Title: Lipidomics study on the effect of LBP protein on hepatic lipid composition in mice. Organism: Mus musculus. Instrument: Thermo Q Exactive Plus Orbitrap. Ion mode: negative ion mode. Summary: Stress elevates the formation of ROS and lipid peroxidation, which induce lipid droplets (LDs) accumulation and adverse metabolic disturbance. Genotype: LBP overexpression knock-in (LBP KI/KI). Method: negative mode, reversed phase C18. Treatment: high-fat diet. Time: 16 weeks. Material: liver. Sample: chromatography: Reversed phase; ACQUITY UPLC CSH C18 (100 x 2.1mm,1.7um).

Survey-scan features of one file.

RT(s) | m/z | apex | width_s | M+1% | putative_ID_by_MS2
2 | 802.556 | 9.5e5 | 4 | - |
2 | 826.556 | 6.6e5 | 3 | - |
2 | 850.556 | 5.1e5 | 5 | - |
52 | 205.838 | 1.4e6 | 4 | - |
52 | 219.843 | 1.1e6 | 5 | - |
52 | 221.840 | 7.8e5 | 4 | - |
52 | 252.776 | 4.4e5 | 4 | - |
54 | 539.135 | 1.5e7 | 7 | 20 |
54 | 467.104 | 2.9e6 | 3 | - |
54 | 719.197 | 2.5e6 | 4 | - |
54 | 201.800 | 2.2e6 | 6 | - |
54 | 469.017 | 1.5e6 | 5 | - |
54 | 435.041 | 1.1e6 | 6 | - |
54 | 231.930 | 9.4e5 | 5 | - |
54 | 701.186 | 8.8e5 | 5 | - |
54 | 337.042 | 8.1e5 | 7 | - |
55 | 377.083 | 1.5e8 | 7 | 13 |
55 | 466.120 | 7.9e7 | 7 | 16 |
55 | 628.173 | 1.4e7 | 4 | 23 |
55 | 245.041 | 1.3e7 | 7 | 7 | C6H14O8P-
55 | 271.002 | 6.6e6 | 8 | - |
55 | 228.049 | 4.0e6 | 8 | - |
55 | 337.075 | 3.5e6 | 4 | - |
55 | 360.069 | 1.3e6 | 7 | - |
55 | 540.053 | 1.2e6 | 5 | - |
55 | 267.942 | 1.1e6 | 5 | - |
55 | 249.020 | 1.1e6 | 8 | - |
55 | 376.099 | 1.0e6 | 7 | - |
55 | 254.980 | 8.6e5 | 5 | - |
55 | 347.072 | 8.0e5 | 5 | - |
55 | 417.998 | 6.7e5 | 4 | - |
55 | 451.015 | 5.5e5 | 5 | - |
56 | 303.919 | 1.2e7 | 5 | 5 |
56 | 339.895 | 6.2e6 | 5 | - |
56 | 341.892 | 5.9e6 | 5 | - |
56 | 286.976 | 3.5e6 | 7 | - |
56 | 343.889 | 2.1e6 | 5 | - |
56 | 286.058 | 1.8e6 | 8 | - |
56 | 408.080 | 1.6e6 | 8 | - |
56 | 307.913 | 1.2e6 | 4 | - |
56 | 465.100 | 1.0e6 | 5 | - |
56 | 217.081 | 1.0e6 | 7 | - |
56 | 503.944 | 9.0e5 | 5 | - |
56 | 272.998 | 8.1e5 | 5 | - |
56 | 501.947 | 7.6e5 | 4 | - |
56 | 512.265 | 7.4e5 | 6 | - |
56 | 702.104 | 5.7e5 | 4 | - |
56 | 301.923 | 5.5e5 | 3 | - |
57 | 279.037 | 9.8e7 | 5 | 10 |
57 | 267.072 | 6.7e7 | 6 | 11 |
57 | 226.994 | 3.4e7 | 5 | - |
57 | 228.991 | 1.1e7 | 5 | - |
57 | 283.066 | 8.2e6 | 7 | 13 |
57 | 549.164 | 7.5e6 | 10 | 29 |
57 | 303.048 | 6.1e6 | 5 | 15 |
57 | 392.085 | 3.1e6 | 5 | - |
57 | 275.052 | 2.2e6 | 6 | - |
57 | 247.057 | 1.4e6 | 5 | - |
57 | 342.110 | 1.2e6 | 9 | - |
57 | 429.123 | 1.1e6 | 10 | - |
57 | 404.101 | 9.0e5 | 5 | - |
57 | 268.068 | 7.0e5 | 6 | - |
57 | 277.049 | 6.4e5 | 4 | - |
57 | 609.186 | 6.4e5 | 5 | - |
57 | 282.082 | 5.9e5 | 7 | - |
57 | 381.107 | 5.8e5 | 8 | - |
57 | 542.049 | 5.6e5 | 5 | - |
58 | 215.031 | 1.4e8 | 6 | 7 |
58 | 243.060 | 3.1e7 | 7 | 10 |
58 | 514.281 | 1.7e7 | 7 | 25 |
58 | 256.057 | 1.4e7 | 6 | 10 |
58 | 368.074 | 1.3e7 | 6 | 11 |
58 | 208.984 | 4.4e6 | 4 | - |
58 | 498.286 | 3.5e6 | 10 | 31 |
58 | 269.041 | 3.4e6 | 4 | - |
58 | 305.010 | 3.1e6 | 4 | - |
58 | 218.101 | 2.8e6 | 6 | - |
58 | 503.158 | 2.0e6 | 8 | 37 |
58 | 302.099 | 2.0e6 | 13 | - |
58 | 217.046 | 1.3e6 | 5 | - |
58 | 247.038 | 9.0e5 | 5 | - |
58 | 461.044 | 8.3e5 | 9 | - |
58 | 302.064 | 8.3e5 | 5 | - |
58 | 288.973 | 5.7e5 | 7 | - |
58 | 325.030 | 5.7e5 | 6 | - |
59 | 367.102 | 3.0e7 | 4 | 12 |
59 | 387.112 | 1.2e7 | 10 | 17 |
59 | 366.106 | 7.1e6 | 4 | - |
59 | 304.068 | 5.8e6 | 4 | - |
59 | 289.066 | 3.7e6 | 6 | - |
59 | 293.047 | 3.2e6 | 6 | - |
59 | 308.096 | 2.9e6 | 4 | - |
59 | 221.065 | 2.5e6 | 11 | - |
59 | 357.053 | 2.1e6 | 6 | - |
59 | 345.095 | 2.1e6 | 5 | - |
59 | 242.078 | 2.0e6 | 10 | - | C7H17NO6P-
59 | 298.021 | 1.3e6 | 3 | - |
59 | 214.047 | 1.1e6 | 9 | - |
59 | 633.125 | 7.9e5 | 7 | - |
59 | 281.086 | 7.7e5 | 8 | - |
59 | 301.539 | 7.4e5 | 9 | - |
59 | 386.128 | 6.1e5 | 9 | - |
60 | 333.092 | 8.4e6 | 7 | 13 |
60 | 341.106 | 7.3e6 | 11 | - |
60 | 277.072 | 4.0e6 | 8 | - |
60 | 298.112 | 2.8e6 | 5 | - |
60 | 471.072 | 2.4e6 | 12 | 26 |
60 | 455.099 | 2.3e6 | 8 | - |
60 | 281.049 | 1.7e6 | 6 | - |
60 | 225.060 | 1.4e6 | 10 | - |
60 | 328.105 | 1.4e6 | 4 | - |
60 | 335.059 | 1.3e6 | 10 | - |
60 | 256.045 | 1.3e6 | 7 | - |
60 | 344.132 | 1.2e6 | 4 | - |
60 | 323.096 | 1.2e6 | 6 | - |
60 | 351.032 | 1.1e6 | 8 | - |
60 | 219.013 | 1.0e6 | 6 | - |
60 | 220.081 | 1.0e6 | 8 | - |
60 | 276.075 | 1.0e6 | 9 | - |
60 | 617.151 | 7.1e5 | 10 | - |
60 | 202.107 | 6.0e5 | 5 | - |
60 | 263.075 | 5.7e5 | 9 | - |
60 | 292.056 | 5.3e5 | 6 | - |
60 | 284.096 | 5.0e5 | 4 | - |
61 | 269.086 | 1.1e8 | 7 | 10 |
61 | 431.138 | 1.2e7 | 6 | 19 |
61 | 310.112 | 6.6e6 | 6 | 12 |
61 | 236.019 | 3.4e6 | 6 | - |
61 | 263.039 | 3.3e6 | 9 | - |
61 | 307.082 | 2.3e6 | 5 | - |
61 | 211.080 | 1.7e6 | 11 | - |
61 | 251.993 | 1.5e6 | 8 | - |
61 | 207.967 | 7.3e5 | 9 | - |
61 | 356.118 | 4.3e5 | 5 | - |
63 | 271.101 | 6.5e5 | 8 | - |
63 | 515.099 | 3.9e5 | 15 | - |
64 | 201.036 | 9.7e6 | 13 | 8 |
64 | 242.174 | 7.8e5 | 10 | 19 |
64 | 257.074 | 4.6e5 | 41 | - |
65 | 264.932 | 3.4e5 | 18 | - |
66 | 217.010 | 3.4e6 | 18 | - |
68 | 408.893 | 4.6e5 | 20 | - |
68 | 324.932 | 4.2e5 | 21 | - |
69 | 364.867 | 4.0e5 | 20 | - |
70 | 464.273 | 3.8e5 | 9 | 36 |
73 | 280.906 | 4.0e5 | 21 | - |
73 | 392.919 | 3.3e5 | 21 | - |
74 | 309.169 | 3.8e5 | 12 | 19 |
76 | 293.174 | 1.0e6 | 12 | 23 | C17H25O4-
76 | 265.146 | 6.7e5 | 12 | 13 |
84 | 619.286 | 3.3e6 | 12 | 35 |
88 | 544.265 | 7.9e5 | 16 | 31 |
91 | 507.269 | 5.6e5 | 12 | 32 |
93 | 325.182 | 3.3e5 | 13 | 22 |
95 | 612.327 | 3.4e6 | 13 | 31 | LPC 22:6, C30H50NO7P [M+HCOO]-
95 | 621.299 | 4.1e5 | 20 | 32 |
97 | 524.275 | 2.9e6 | 12 | 30 | LPE 22:6, C27H44NO7P [M-H]-
97 | 672.288 | 3.5e5 | 9 | 26 |
99 | 588.327 | 8.1e6 | 12 | 33 | LPC 20:4, C28H50NO7P [M+HCOO]-
100 | 538.312 | 1.3e6 | 11 | 29 |
100 | 656.314 | 4.9e5 | 13 | 34 | C30H52NNaO11P-
101 | 568.263 | 4.3e5 | 13 | 32 |
102 | 564.327 | 6.3e6 | 13 | 32 | LPC 18:2, C26H50NO7P [M+HCOO]-
102 | 500.275 | 6.0e6 | 11 | 27 |
102 | 224.802 | 9.2e5 | 63 | - |
102 | 571.286 | 7.7e5 | 12 | 34 | LPI 16:0, C25H49O12P [M-H]-
102 | 362.235 | 4.1e5 | 11 | 20 |
104 | 215.031 | 7.4e5 | 65 | - |
104 | 632.315 | 4.5e5 | 15 | - | C28H52NNaO11P-
104 | 339.198 | 4.0e5 | 12 | 17 |
105 | 483.270 | 6.0e5 | 12 | 29 | LPG 16:0, C22H45O9P [M-H]-
106 | 476.275 | 9.4e5 | 12 | 22 | C23H44NO7P [M-H]-
106 | 509.285 | 9.4e5 | 12 | 29 |
106 | 226.799 | 6.0e5 | 70 | - |
106 | 597.301 | 5.5e5 | 12 | 34 | LPI 18:1, C27H51O12P [M-H]-
108 | 388.250 | 4.8e5 | 11 | 26 |
109 | 590.343 | 1.7e6 | 12 | 31 | LPC 20:3, C28H52NO7P [M+HCOO]-
109 | 218.980 | 8.4e5 | 77 | - |
112 | 316.737 | 8.6e5 | 31 | - |
117 | 318.735 | 4.1e5 | 28 | - |
123 | 624.288 | 7.7e5 | 12 | 27 |
124 | 540.327 | 4.9e7 | 11 | 28 |
124 | 608.315 | 4.2e6 | 11 | 32 |
124 | 480.306 | 1.5e6 | 11 | 26 |
124 | 676.301 | 1.2e6 | 14 | 37 |
124 | 584.354 | 9.4e5 | 12 | 33 |
124 | 670.285 | 9.2e5 | 11 | 28 |
124 | 530.298 | 7.4e5 | 14 | 31 |
124 | 738.272 | 5.1e5 | 14 | 40 |
124 | 592.289 | 4.9e5 | 14 | 27 |
124 | 692.275 | 4.4e5 | 12 | 33 |
124 | 598.285 | 3.8e5 | 14 | 29 |
124 | 744.288 | 3.5e5 | 14 | 34 |
124 | 1103.645 | 3.4e5 | 8 | 40 |
125 | 1035.658 | 7.3e5 | 10 | 57 |
130 | 566.343 | 7.2e6 | 12 | 30 | LPC 18:1, C26H52NO7P [M+HCOO]-
130 | 520.262 | 7.9e5 | 12 | 29 |
130 | 634.330 | 7.1e5 | 13 | 42 |
130 | 301.542 | 3.3e5 | 5 | - |
131 | 452.275 | 8.2e6 | 11 | 24 |
